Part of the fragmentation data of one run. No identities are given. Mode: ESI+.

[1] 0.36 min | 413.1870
145.0489 : 1558, 150.0985 : 1479, 176.0930 : 1753, 182.9644 : 2854, 182.9796 : 1298, 198.1149 : 2751, 198.9403 : 10000, 199.8988 : 1427, 199.9462 : 4177, 214.9113 : 1981,
215.1403 : 2966, 216.1210 : 3069, 216.1292 : 1995, 222.9477 : 2224, 326.9080 : 2050, 360.1684 : 9028, 360.1904 : 2245, 361.1648 : 1881, 377.1963 : 7241, 378.1679 : 1765,
378.1801 : 2257, 379.1799 : 1479

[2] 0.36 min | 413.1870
84.0759 : 1047, 140.9298 : 1204, 150.0902 : 2273, 167.1153 : 2517, 198.1134 : 3743, 198.1263 : 1533, 198.9383 : 10000, 198.9506 : 2435, 200.9350 : 1382, 214.9214 : 1984,
215.1378 : 1539, 215.1467 : 1179, 216.1235 : 3325, 216.1299 : 1472, 240.8885 : 980, 354.8820 : 2673, 360.1658 : 8726, 378.1740 : 8970, 379.1686 : 936, 379.1906 : 1805,
395.2027 : 1538, 396.2295 : 1271

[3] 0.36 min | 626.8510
198.9388 : 4885, 198.9486 : 1541, 328.8980 : 661, 336.9221 : 623, 352.9112 : 906, 353.9111 : 1307, 398.9042 : 472, 401.9308 : 576, 442.8760 : 623, 454.9050 : 491,
466.8835 : 10000, 467.8779 : 3711, 467.8917 : 2302, 468.8736 : 972, 493.8873 : 457, 494.8640 : 586, 522.8021 : 651, 534.9199 : 585, 535.8203 : 1378, 568.8932 : 784,
572.8345 : 660, 581.8578 : 703

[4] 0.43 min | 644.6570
139.9151 : 3940, 139.9252 : 588, 240.8671 : 10000, 341.8194 : 1885

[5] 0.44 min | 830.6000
139.9168 : 2192, 240.8673 : 5864, 240.8858 : 793, 242.8677 : 445, 325.8448 : 2527, 341.7947 : 345, 341.8203 : 10000, 343.8167 : 686, 352.0258 : 407, 426.7944 : 4612,
442.7542 : 1041, 442.7717 : 4541, 444.7686 : 777, 527.7363 : 889, 527.7531 : 2002, 529.7429 : 279, 543.7211 : 743, 545.9299 : 249, 628.6851 : 468, 634.2166 : 264,
644.6878 : 603, 666.9200 : 279

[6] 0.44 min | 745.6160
139.9151 : 1261, 139.9275 : 346, 240.8682 : 8052, 277.9943 : 310, 312.1230 : 231, 341.8193 : 10000, 442.7651 : 1709, 442.7896 : 280, 543.7175 : 231

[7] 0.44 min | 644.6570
139.9161 : 4673, 240.8663 : 10000, 341.8193 : 1395, 341.8335 : 326

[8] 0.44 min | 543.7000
139.9155 : 10000, 240.8653 : 3977, 240.8764 : 1527, 242.8673 : 208

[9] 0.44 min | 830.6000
139.9135 : 4165, 198.0415 : 1103, 240.8647 : 10000, 321.9213 : 576, 325.0172 : 576, 325.8432 : 1228, 341.8098 : 1277, 341.8194 : 2620, 341.8340 : 2507, 382.8046 : 602,
422.9296 : 677, 426.8007 : 4392, 442.7704 : 3835, 443.7781 : 877, 443.9639 : 602, 444.8036 : 827, 526.1769 : 877, 527.7481 : 1780, 528.7232 : 602, 628.9220 : 1003,
743.2214 : 627, 812.1321 : 652

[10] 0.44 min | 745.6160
139.9153 : 2389, 208.9714 : 443, 240.8670 : 10000, 240.8872 : 1089, 294.0557 : 420, 319.9348 : 509, 341.0146 : 443, 341.8151 : 7759, 341.8328 : 3105, 391.1478 : 730,
416.9399 : 995, 428.1501 : 443, 434.3860 : 597, 442.7385 : 420, 442.7732 : 818, 460.2444 : 509, 480.1310 : 443, 533.0768 : 420, 538.0007 : 597, 541.0455 : 597,
541.8900 : 553, 700.9037 : 620

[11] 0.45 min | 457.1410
87.0561 : 202, 133.0582 : 246, 134.0598 : 332, 150.0582 : 378, 165.0691 : 420, 179.0810 : 213, 194.0425 : 1511, 195.0753 : 259, 197.0882 : 451, 197.0969 : 428,
211.0719 : 10000, 212.0768 : 579, 241.0808 : 554, 241.0931 : 237, 259.0949 : 2251, 277.1039 : 597, 278.1040 : 242

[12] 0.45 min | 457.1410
87.0566 : 311, 133.0615 : 530, 145.0602 : 266, 150.0558 : 432, 165.0684 : 407, 179.0825 : 264, 194.0420 : 1171, 194.0525 : 698, 195.0795 : 617, 197.0900 : 505,
211.0726 : 10000, 212.0755 : 696, 241.0838 : 899, 259.0935 : 2515, 260.0889 : 221, 260.1020 : 226, 277.1065 : 532

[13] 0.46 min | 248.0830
70.0666 : 2178, 74.0627 : 5244, 86.0697 : 2235, 87.0416 : 2656, 87.0470 : 3438, 97.0282 : 6743, 98.0569 : 9321, 98.0640 : 10000, 99.0664 : 2573, 102.0556 : 4336,
110.0617 : 4800, 114.0564 : 2788, 116.0696 : 3835, 124.0790 : 2423, 128.0700 : 3977, 128.0789 : 5347, 140.0780 : 3271, 164.0695 : 3599, 164.0798 : 3049, 182.0842 : 3289,
212.0935 : 2478, 230.1369 : 3645

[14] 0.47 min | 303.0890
70.0655 : 900, 84.0826 : 1044, 126.0511 : 871, 129.0643 : 1008, 131.0814 : 5405, 132.0644 : 1289, 135.0616 : 955, 136.0621 : 870, 141.0667 : 871, 143.0828 : 5308,
158.0480 : 864, 159.0749 : 1969, 159.0842 : 1501, 170.0812 : 923, 171.0773 : 944, 186.0782 : 10000, 209.0956 : 989, 213.1216 : 2120, 221.0884 : 881, 239.1014 : 2524,
257.1118 : 4988, 257.1243 : 2008

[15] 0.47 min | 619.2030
116.0713 : 5352, 133.0610 : 472, 194.0461 : 457, 211.0715 : 10000, 212.0800 : 842, 241.0806 : 1379, 258.1390 : 460, 259.0930 : 6470, 260.0981 : 495, 260.1196 : 421,
276.1422 : 742, 277.0945 : 941, 277.1043 : 1808, 277.1167 : 1037, 277.1609 : 453, 278.0862 : 657, 421.1421 : 637, 439.1420 : 454, 439.1590 : 477, 440.1400 : 404,
592.7901 : 471, 601.2438 : 427

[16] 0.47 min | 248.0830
70.0695 : 5640, 81.0735 : 5444, 86.0621 : 4700, 87.0458 : 6484, 97.0270 : 5786, 98.0586 : 10000, 98.0661 : 3708, 102.0558 : 5732, 110.0604 : 5557, 111.0572 : 3774,
114.0556 : 3340, 116.0686 : 3721, 124.0829 : 3904, 124.0915 : 3972, 126.0559 : 3613, 128.0699 : 5854, 142.0839 : 3203, 170.0775 : 2966, 170.0847 : 4783, 182.0871 : 3687,
188.0914 : 3645, 212.1279 : 3792

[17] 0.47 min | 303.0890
102.0550 : 3083, 116.0732 : 3635, 130.0462 : 2217, 130.0868 : 3237, 131.0803 : 5400, 131.0879 : 2056, 140.0672 : 1772, 143.0811 : 5039, 152.0757 : 3726, 159.0765 : 2441,
165.1006 : 1826, 171.0801 : 1936, 185.0950 : 1973, 186.0758 : 10000, 188.0995 : 2241, 213.1240 : 4194, 239.0976 : 3401, 239.1103 : 4670, 244.1323 : 2134, 257.1098 : 3950,
257.1193 : 8438, 258.1177 : 2418

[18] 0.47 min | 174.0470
68.0500 : 1155, 70.0278 : 1381, 70.0343 : 817, 70.0740 : 1549, 74.0269 : 1577, 84.0488 : 789, 85.0343 : 2788, 87.0473 : 838, 95.0781 : 1127, 114.0869 : 930,
119.0373 : 10000, 119.0510 : 1295, 119.0885 : 817, 128.0536 : 1014, 128.0681 : 1577, 129.0560 : 817, 130.0648 : 2451, 131.0367 : 789, 131.0670 : 1099, 144.0834 : 789,
146.0505 : 2329, 146.0670 : 1183

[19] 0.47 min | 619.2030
97.0375 : 547, 116.0706 : 3826, 150.0696 : 629, 197.0952 : 769, 211.0720 : 10000, 212.0651 : 1346, 223.0744 : 488, 241.0796 : 2115, 259.0955 : 7632, 276.1516 : 1113,
277.1018 : 1968, 277.1153 : 785, 277.1502 : 1191, 278.1275 : 681, 278.1419 : 518, 373.1477 : 540, 391.1392 : 503, 421.1434 : 848, 421.1573 : 716, 439.1564 : 1361,
440.1453 : 544, 521.1949 : 688

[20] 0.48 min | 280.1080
72.0780 : 990, 72.0824 : 1049, 84.0809 : 2556, 97.0293 : 1128, 112.0403 : 1782, 114.0962 : 1669, 118.0870 : 1217, 127.0401 : 1506, 130.0836 : 983, 136.0631 : 961,
143.0652 : 1283, 150.0913 : 4041, 161.0744 : 1499, 180.1037 : 1826, 196.0926 : 1158, 198.1165 : 4072, 202.0510 : 1951, 216.1239 : 10000, 216.1360 : 1632, 244.1183 : 3042,
244.1309 : 1103, 262.1367 : 1425

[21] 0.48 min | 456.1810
127.0393 : 330, 132.1038 : 1003, 133.0625 : 219, 143.0611 : 211, 144.1024 : 340, 210.1134 : 1482, 212.1278 : 390, 230.1397 : 3035, 248.1482 : 611, 248.1577 : 273,
258.1346 : 5522, 259.1386 : 527, 276.1451 : 10000, 277.1472 : 918, 392.1848 : 325, 392.1998 : 357, 438.1938 : 201

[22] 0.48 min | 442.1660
85.0293 : 406, 118.0857 : 501, 130.0868 : 497, 145.0518 : 281, 196.0981 : 1006, 197.1041 : 213, 198.1138 : 388, 216.1236 : 2749, 234.1355 : 380, 234.1459 : 366,
244.1203 : 6016, 245.1205 : 601, 262.1284 : 10000, 263.1281 : 735, 263.1418 : 545, 281.1503 : 260, 295.1795 : 271, 378.1768 : 369, 378.1911 : 204, 424.1870 : 337

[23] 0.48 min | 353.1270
100.0810 : 2189, 126.0563 : 1752, 128.0681 : 3860, 128.0739 : 3110, 130.0526 : 2900, 130.0881 : 6484, 131.0864 : 2354, 164.0718 : 2354, 172.0588 : 1752, 174.0553 : 1670,
174.0733 : 10000, 174.0812 : 9209, 192.0632 : 1743, 192.0854 : 2573, 192.0979 : 5718, 194.0816 : 3447, 201.1146 : 2244, 203.0895 : 1670, 208.0638 : 8271, 236.1587 : 1752,
238.0726 : 2573, 269.1187 : 3574

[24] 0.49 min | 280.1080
72.0829 : 2296, 84.0828 : 1271, 87.0425 : 795, 97.0309 : 866, 112.0419 : 1423, 114.0897 : 1102, 114.0988 : 776, 127.0372 : 718, 130.0880 : 865, 138.0954 : 715,
143.0633 : 779, 150.0973 : 2744, 154.0866 : 726, 156.1033 : 854, 196.0968 : 2573, 198.1184 : 4856, 201.0452 : 851, 202.0505 : 1633, 216.1240 : 10000, 217.1239 : 1271,
220.1186 : 749, 244.1184 : 2073

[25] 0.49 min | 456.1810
132.1019 : 768, 210.1135 : 1669, 230.1393 : 2744, 231.1452 : 233, 248.1481 : 623, 258.1345 : 5405, 259.1408 : 391, 276.1446 : 10000, 277.1487 : 672, 392.1908 : 377,
438.1969 : 345

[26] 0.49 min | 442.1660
72.0839 : 314, 85.0274 : 401, 98.0394 : 368, 118.0886 : 950, 119.0972 : 554, 130.0894 : 299, 182.0827 : 522, 196.0979 : 1385, 198.1107 : 378, 206.0490 : 399,
216.1232 : 3438, 217.1291 : 522, 234.1385 : 1156, 244.1197 : 5493, 247.1056 : 325, 262.1301 : 10000, 263.1315 : 964, 313.1592 : 469, 359.1559 : 1039, 378.1765 : 629,
389.1643 : 538, 424.1752 : 379

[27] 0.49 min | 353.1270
95.0567 : 988, 109.0333 : 1407, 120.0747 : 924, 128.0715 : 1449, 130.0457 : 1218, 130.0863 : 1366, 136.0820 : 2101, 148.0660 : 861, 150.0535 : 988, 152.0306 : 1050,
161.1060 : 945, 162.0220 : 945, 174.0784 : 10000, 192.0836 : 2301, 192.0916 : 4849, 208.0638 : 2983, 222.0838 : 2080, 256.1796 : 1282, 267.1418 : 1786, 297.1552 : 1093,
336.1472 : 1279, 336.2455 : 1113

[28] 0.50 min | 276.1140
69.0343 : 597, 86.0971 : 2993, 87.0317 : 845, 88.0393 : 481, 96.0459 : 840, 97.0286 : 1519, 98.0980 : 1917, 112.0394 : 2610, 116.1063 : 597, 127.0405 : 1166,
128.1067 : 1262, 143.0588 : 1313, 161.0675 : 1234, 164.1089 : 1176, 168.1022 : 812, 170.1146 : 506, 210.1138 : 457, 212.1287 : 5181, 213.1312 : 472, 230.1397 : 10000,
231.1437 : 862, 258.1352 : 1041

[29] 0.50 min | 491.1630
61.0337 : 270, 85.0302 : 1548, 97.0291 : 508, 109.0360 : 388, 127.0392 : 1220, 128.0501 : 216, 132.0447 : 10000, 133.0466 : 634, 145.0502 : 3831, 146.0552 : 594,
163.0604 : 1168, 244.0969 : 216, 247.1117 : 229, 270.1452 : 238, 293.1197 : 383, 293.1354 : 267, 294.1444 : 328, 311.1216 : 428, 311.1366 : 261, 360.1869 : 265,
384.1031 : 227, 394.1451 : 243

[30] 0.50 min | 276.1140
85.0296 : 559, 86.0970 : 1797, 87.0321 : 1079, 88.0395 : 1301, 96.0479 : 702, 97.0301 : 2277, 98.0976 : 1638, 99.0465 : 478, 112.0398 : 3137, 114.0555 : 434,
126.0555 : 502, 127.0374 : 646, 128.1063 : 1962, 138.0559 : 683, 143.0582 : 1342, 161.0695 : 1489, 164.1077 : 1527, 182.1169 : 451, 210.1158 : 738, 212.1284 : 4370,
230.1393 : 10000, 258.1336 : 952

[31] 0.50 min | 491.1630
85.0279 : 581, 85.0329 : 1103, 97.0281 : 290, 109.0297 : 448, 115.0467 : 237, 123.0456 : 356, 127.0382 : 2084, 132.0451 : 10000, 132.0529 : 1630, 133.0498 : 911,
145.0495 : 3262, 163.0614 : 719, 163.0791 : 356, 167.0839 : 237, 241.0778 : 376, 245.0983 : 448, 267.1069 : 494, 292.1277 : 277, 293.1169 : 542, 310.1292 : 640,
311.1389 : 712, 427.1721 : 251

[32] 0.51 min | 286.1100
69.0751 : 267, 70.0632 : 4668, 70.0684 : 3660, 84.0767 : 298, 93.0748 : 353, 97.0273 : 431, 107.0500 : 405, 112.0774 : 10000, 113.0800 : 1163, 114.0551 : 388,
123.0150 : 336, 123.0988 : 336, 125.0635 : 663, 129.0672 : 276, 140.0709 : 1070, 140.0789 : 556, 142.0881 : 458, 186.0772 : 613, 186.0873 : 1016, 213.0674 : 319,
252.1047 : 302, 269.1577 : 991

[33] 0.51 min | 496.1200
132.0668 : 1280, 133.0473 : 783, 142.0949 : 862, 182.0881 : 1750, 185.0820 : 783, 203.1290 : 966, 214.1465 : 10000, 247.9537 : 992, 314.1835 : 1018, 334.1092 : 1488,
347.0853 : 2331, 347.0963 : 6729, 347.1103 : 2019, 364.1824 : 966, 374.0960 : 1018, 374.1209 : 1855, 469.1320 : 1227, 470.1498 : 1436, 478.2327 : 2561, 478.2482 : 914,
479.2257 : 1005, 479.2414 : 1058

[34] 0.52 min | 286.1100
70.0671 : 7163, 71.0683 : 467, 83.0640 : 402, 85.0787 : 424, 96.0466 : 413, 98.0606 : 511, 110.0286 : 478, 112.0750 : 10000, 130.0537 : 349, 140.0562 : 554,
140.0720 : 1998, 141.0861 : 695, 149.0688 : 261, 151.0573 : 282, 167.0542 : 641, 169.0721 : 836, 170.0495 : 282, 185.0710 : 271, 185.0950 : 271, 192.8107 : 271,
224.0819 : 271, 269.1540 : 1542

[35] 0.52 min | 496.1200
164.1059 : 1663, 208.1023 : 1553, 214.1431 : 3211, 214.1629 : 2219, 252.1431 : 1663, 275.1272 : 1830, 331.2090 : 1663, 345.0020 : 4713, 345.0259 : 1830, 347.0871 : 4739,
347.0988 : 10000, 347.1125 : 6598, 348.0947 : 2829, 361.0555 : 1386, 365.0939 : 2274, 374.1061 : 3824, 375.1166 : 2162, 460.1608 : 1608, 460.2437 : 2551, 469.1308 : 4390,
469.1484 : 2208, 479.2323 : 2607

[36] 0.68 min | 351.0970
81.0320 : 2156, 99.0213 : 1960, 127.0261 : 2647, 142.0585 : 5195, 143.0750 : 2647, 145.0629 : 2059, 155.0461 : 2353, 180.0645 : 3726, 189.0785 : 5882, 199.0768 : 2059,
208.0616 : 3823, 211.0954 : 2059, 226.8643 : 3528, 228.0977 : 1960, 233.9133 : 3726, 237.1003 : 4118, 237.8398 : 2059, 241.0916 : 10000, 252.1126 : 3139, 271.0322 : 2451,
275.9750 : 2941, 279.0918 : 2941

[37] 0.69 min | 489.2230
112.0491 : 734, 112.0589 : 610, 112.1146 : 418, 120.0801 : 373, 161.0764 : 407, 215.1085 : 384, 244.0549 : 396, 244.1529 : 10000, 244.1728 : 1455, 245.1541 : 1155,
245.1655 : 471, 262.1664 : 7656, 263.1556 : 452, 263.1728 : 1198, 264.1216 : 463, 292.1205 : 1989, 301.3727 : 339, 310.1222 : 703, 310.1427 : 594, 398.1436 : 576,
413.1814 : 373, 426.2298 : 316

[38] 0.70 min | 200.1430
70.0624 : 678, 72.9322 : 740, 80.0467 : 801, 84.0468 : 1541, 93.9734 : 1263, 99.0966 : 740, 109.0782 : 740, 112.1135 : 10000, 113.0085 : 925, 118.9234 : 1078,
119.0359 : 1787, 119.0611 : 2133, 126.0913 : 1541, 129.1078 : 1510, 130.0558 : 1048, 135.0393 : 3882, 135.0607 : 770, 136.0989 : 3113, 163.0844 : 740, 173.0708 : 770,
182.1149 : 740, 185.0637 : 770

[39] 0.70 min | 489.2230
97.0358 : 999, 130.0541 : 803, 163.0647 : 717, 169.0742 : 651, 179.1669 : 977, 190.0957 : 673, 244.0983 : 927, 244.1503 : 4597, 244.1597 : 10000, 245.1524 : 1194,
246.1272 : 1107, 262.1638 : 8506, 263.1657 : 677, 271.0905 : 825, 275.0660 : 760, 292.1173 : 2375, 310.1237 : 2498, 382.6809 : 673, 402.1434 : 717, 415.1443 : 1042,
431.1698 : 1433, 463.6852 : 695

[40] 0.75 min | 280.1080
72.0792 : 1268, 103.0862 : 976, 130.0874 : 2101, 143.0547 : 1240, 150.0922 : 10000, 151.0946 : 893, 156.1020 : 1070, 156.1095 : 1125, 160.1037 : 927, 161.0681 : 1141,
196.0976 : 5635, 198.1096 : 2520, 198.1231 : 2262, 201.0477 : 4170, 202.0459 : 2937, 202.0553 : 4324, 216.1225 : 8232, 216.1371 : 1835, 217.0600 : 1158, 217.1237 : 893,
244.1183 : 2834, 246.0697 : 992

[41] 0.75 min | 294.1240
88.0408 : 2128, 97.0274 : 1293, 100.0509 : 983, 112.0389 : 2458, 120.0797 : 1256, 127.0417 : 950, 128.1081 : 1394, 132.0993 : 1514, 135.0871 : 1170, 138.0541 : 1445,
143.0550 : 1204, 143.0689 : 946, 161.0689 : 3462, 161.0777 : 1170, 164.1047 : 1136, 194.0886 : 1307, 210.1177 : 4905, 212.1284 : 2976, 230.1387 : 10000, 230.1496 : 2544,
231.1484 : 1772, 258.1327 : 1755

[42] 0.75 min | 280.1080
72.0797 : 896, 72.0864 : 839, 98.0618 : 763, 102.0932 : 2405, 119.0976 : 768, 130.0950 : 711, 136.0616 : 1963, 143.0571 : 1807, 150.0940 : 8677, 151.0905 : 1152,
152.1125 : 697, 154.0903 : 896, 196.0963 : 4436, 196.1054 : 1312, 198.1176 : 3962, 201.0485 : 4604, 202.0499 : 5977, 202.0585 : 1425, 216.1231 : 10000, 217.1300 : 740,
244.1173 : 2205, 262.1302 : 1105

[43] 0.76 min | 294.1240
81.0373 : 851, 86.0993 : 1267, 109.0347 : 832, 112.0443 : 1245, 114.0685 : 1267, 120.0860 : 911, 121.0508 : 716, 128.1073 : 1267, 130.0989 : 1129, 143.0572 : 772,
151.1033 : 713, 161.0745 : 1584, 162.0774 : 753, 164.1064 : 3828, 164.1136 : 1385, 165.1137 : 792, 168.0951 : 654, 210.1134 : 7969, 212.1286 : 6226, 214.0737 : 931,
230.1412 : 10000, 258.1285 : 1821

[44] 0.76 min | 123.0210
77.0398 : 6665, 78.0324 : 5288, 80.0510 : 10000, 81.0542 : 1936, 94.0604 : 1433, 95.0486 : 1384, 95.0538 : 547, 96.0535 : 1111, 106.0304 : 645, 107.0624 : 825

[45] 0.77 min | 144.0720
82.0696 : 744, 84.0802 : 10000, 84.1072 : 432, 84.9670 : 960, 85.0820 : 432, 85.0912 : 1008, 97.0325 : 1799

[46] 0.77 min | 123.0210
51.0221 : 583, 65.0312 : 554, 77.0401 : 10000, 78.0325 : 2216, 78.0472 : 699, 79.0409 : 525, 80.0507 : 7236, 81.0569 : 525, 94.0441 : 612, 95.0475 : 1166,
109.0502 : 525

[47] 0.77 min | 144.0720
62.9324 : 553, 82.0651 : 995, 84.0768 : 3540, 84.0838 : 10000, 84.9612 : 663, 85.0862 : 1200, 96.0508 : 2156, 102.0378 : 497, 108.0781 : 497, 115.0506 : 663

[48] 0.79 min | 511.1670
115.0324 : 339, 116.1068 : 260, 118.0636 : 328, 119.0475 : 520, 122.0580 : 1267, 122.0662 : 681, 136.0707 : 419, 136.0805 : 758, 150.0554 : 10000, 164.0401 : 317,
165.0554 : 3962, 166.0602 : 419, 182.0797 : 1675, 182.0939 : 441, 247.0504 : 441, 305.0911 : 781, 307.0225 : 407, 311.9493 : 351, 322.1916 : 271, 396.1495 : 305,
396.2357 : 317, 468.0718 : 283

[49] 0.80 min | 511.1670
95.0518 : 343, 119.0500 : 709, 119.1262 : 209, 121.9849 : 552, 122.0600 : 2268, 123.0434 : 209, 136.0727 : 1127, 136.0814 : 1794, 140.0110 : 209, 147.0514 : 234,
150.0554 : 10000, 151.0538 : 402, 151.0594 : 482, 165.0513 : 2925, 165.0588 : 1792, 179.0959 : 603, 182.0858 : 3489, 268.0969 : 209, 340.1183 : 285, 365.0212 : 410,
424.1493 : 218, 466.0398 : 486

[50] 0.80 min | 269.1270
93.0444 : 984, 93.0498 : 2109, 95.0607 : 1168, 110.0699 : 10000, 110.0759 : 2954, 120.0418 : 688, 125.1148 : 1857, 135.0626 : 808, 138.9872 : 2006, 149.1115 : 718,
154.0160 : 718, 164.0615 : 1317, 177.0988 : 1018, 178.1363 : 1976, 179.1404 : 988, 191.0823 : 1078, 192.0676 : 718, 194.0801 : 838, 206.0516 : 718, 226.0222 : 688,
234.0412 : 1108, 253.1783 : 748

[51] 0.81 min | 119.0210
58.0638 : 692, 65.0407 : 2537, 74.0574 : 548, 75.0219 : 548, 89.0437 : 1355, 91.0557 : 10000, 92.0456 : 692, 92.0552 : 527, 92.0592 : 1168, 92.0663 : 1528,
101.0351 : 605, 101.0423 : 1442, 101.0536 : 605, 104.0554 : 577

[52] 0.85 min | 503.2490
126.0657 : 4678, 186.0797 : 688, 191.0080 : 596, 224.0748 : 551, 240.0142 : 504, 244.1572 : 10000, 245.1471 : 413, 245.1577 : 426, 245.1691 : 551, 262.1667 : 7568,
263.1711 : 436, 264.1056 : 413, 285.9584 : 436, 294.1279 : 596, 297.0113 : 413, 302.1140 : 482, 312.0719 : 573, 343.1338 : 436, 365.9525 : 665, 366.4172 : 413,
389.1245 : 459, 475.1943 : 459

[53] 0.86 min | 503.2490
126.0684 : 2939, 126.0793 : 548, 127.0676 : 598, 226.1449 : 1221, 244.1560 : 10000, 245.1476 : 598, 245.1597 : 1199, 259.0780 : 673, 262.1653 : 7593, 262.1839 : 3003,
263.1678 : 523, 263.1759 : 747, 268.0502 : 772, 272.1050 : 498, 306.1225 : 623, 310.1185 : 698, 354.9254 : 523, 401.1657 : 548, 451.0655 : 523, 463.7301 : 947,
468.0418 : 473, 473.1302 : 498

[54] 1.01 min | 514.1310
112.0458 : 4442, 137.0439 : 2756, 180.9014 : 2756, 195.0364 : 2756, 240.0952 : 3829, 240.1418 : 5360, 259.0176 : 3676, 291.0984 : 9805, 301.1139 : 3829, 303.0336 : 5055,
323.0633 : 2756, 343.7892 : 3524, 352.0475 : 3524, 352.1192 : 4442, 363.0862 : 5428, 363.0974 : 10000, 366.0342 : 2910, 384.0622 : 3063, 406.1720 : 5360, 423.1187 : 7657,
431.1520 : 5208, 506.1371 : 5208

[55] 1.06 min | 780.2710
86.1015 : 599, 132.1013 : 10000, 133.1103 : 898, 175.0652 : 2756, 228.1230 : 599, 299.0949 : 629, 308.1258 : 809, 370.0495 : 569, 539.1141 : 539, 577.9744 : 719,
600.2439 : 599, 682.0941 : 1108, 709.2652 : 719, 749.2441 : 599, 755.2568 : 898, 762.3111 : 1917

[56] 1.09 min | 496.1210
112.0879 : 1027, 174.0796 : 1462, 200.0735 : 1660, 202.0858 : 869, 249.0160 : 988, 303.1302 : 909, 316.0888 : 948, 327.1692 : 1225, 335.8651 : 2530, 347.0960 : 10000,
360.0925 : 869, 364.1552 : 830, 370.1385 : 988, 374.1025 : 1779, 374.1324 : 1433, 405.7483 : 1818, 414.1909 : 948, 441.9619 : 1225, 442.8021 : 1541, 451.1905 : 3043,
479.2225 : 988, 496.1277 : 4074

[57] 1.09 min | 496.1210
134.0190 : 1667, 152.0555 : 1597, 153.0625 : 1389, 166.0777 : 3682, 166.0899 : 3820, 215.1112 : 1459, 272.0709 : 1389, 278.0535 : 1459, 297.0030 : 2500, 307.1143 : 1389,
334.0916 : 3612, 334.1753 : 1389, 347.1013 : 10000, 348.0975 : 2639, 358.0558 : 1667, 371.7459 : 1389, 375.0986 : 1389, 381.0973 : 1806, 391.7814 : 1389, 453.1850 : 1597,
457.1161 : 2153, 496.1251 : 9354

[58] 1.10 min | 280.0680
98.0582 : 500, 107.0432 : 420, 120.9548 : 440, 121.0316 : 500, 136.0657 : 1174, 137.0810 : 400, 144.1040 : 520, 149.0272 : 420, 152.9035 : 420, 166.0646 : 580,
174.0566 : 460, 175.9236 : 740, 176.1257 : 440, 182.1299 : 500, 198.9678 : 420, 201.0450 : 3738, 201.0583 : 939, 202.0500 : 10000, 203.0648 : 560, 242.1393 : 500,
263.1098 : 420, 263.1411 : 959

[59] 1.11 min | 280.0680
88.0453 : 724, 91.0568 : 724, 97.0195 : 643, 114.9448 : 1126, 132.1003 : 697, 140.0715 : 1072, 140.9677 : 643, 147.0482 : 1153, 153.0152 : 670, 158.0250 : 724,
173.0816 : 1126, 174.0573 : 1180, 184.0419 : 1180, 186.9704 : 670, 188.0330 : 831, 191.0844 : 965, 201.0471 : 6221, 202.0495 : 10000, 202.0633 : 1395, 203.0583 : 2145,
216.1219 : 1099, 216.1313 : 1153

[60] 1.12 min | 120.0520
51.0231 : 537, 60.9851 : 1021, 65.0370 : 752, 77.0379 : 10000, 77.0450 : 3489, 91.0542 : 7983, 92.0467 : 483, 92.0598 : 537, 102.0454 : 1772, 103.0503 : 2839,
103.0549 : 2893, 103.0601 : 3867, 118.0606 : 1371, 118.0685 : 725

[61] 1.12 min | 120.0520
50.0236 : 836, 65.0427 : 532, 77.0408 : 10000, 78.0421 : 1165, 90.0500 : 608, 91.0572 : 6201, 92.0622 : 836, 93.0726 : 506, 102.0454 : 988, 103.0533 : 8921,
103.0607 : 3411, 118.0708 : 1494, 118.0822 : 658

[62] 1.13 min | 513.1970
146.0654 : 583, 150.0887 : 811, 168.0648 : 1033, 168.0707 : 437, 173.0956 : 499, 186.1107 : 583, 189.1216 : 437, 193.0917 : 437, 267.1340 : 10000, 268.0959 : 395,
297.0914 : 520, 297.1371 : 458, 299.1538 : 479, 302.0382 : 562, 315.1447 : 395, 315.1602 : 894, 321.1210 : 479, 365.1126 : 520, 411.0785 : 832, 423.0949 : 499,
453.1451 : 416, 459.1935 : 437

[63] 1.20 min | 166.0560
77.0419 : 1862, 84.9600 : 1090, 84.9662 : 268, 91.0564 : 1877, 92.0501 : 428, 93.0657 : 461, 93.0726 : 679, 94.0665 : 243, 95.0538 : 268, 96.0499 : 260,
102.0452 : 1257, 103.0542 : 8169, 104.0578 : 377, 109.0759 : 260, 118.0661 : 1266, 118.0711 : 449, 119.0583 : 277, 120.0811 : 10000, 121.0872 : 461, 136.1036 : 335,
148.0371 : 1023, 149.1160 : 433

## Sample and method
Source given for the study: cover crops
Preparation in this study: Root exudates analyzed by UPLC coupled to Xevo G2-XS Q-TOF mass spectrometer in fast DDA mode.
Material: root exudate
Dataset: CoverCrop RootExudates LCMS/MS DDA
Tags: cover crops
Accession: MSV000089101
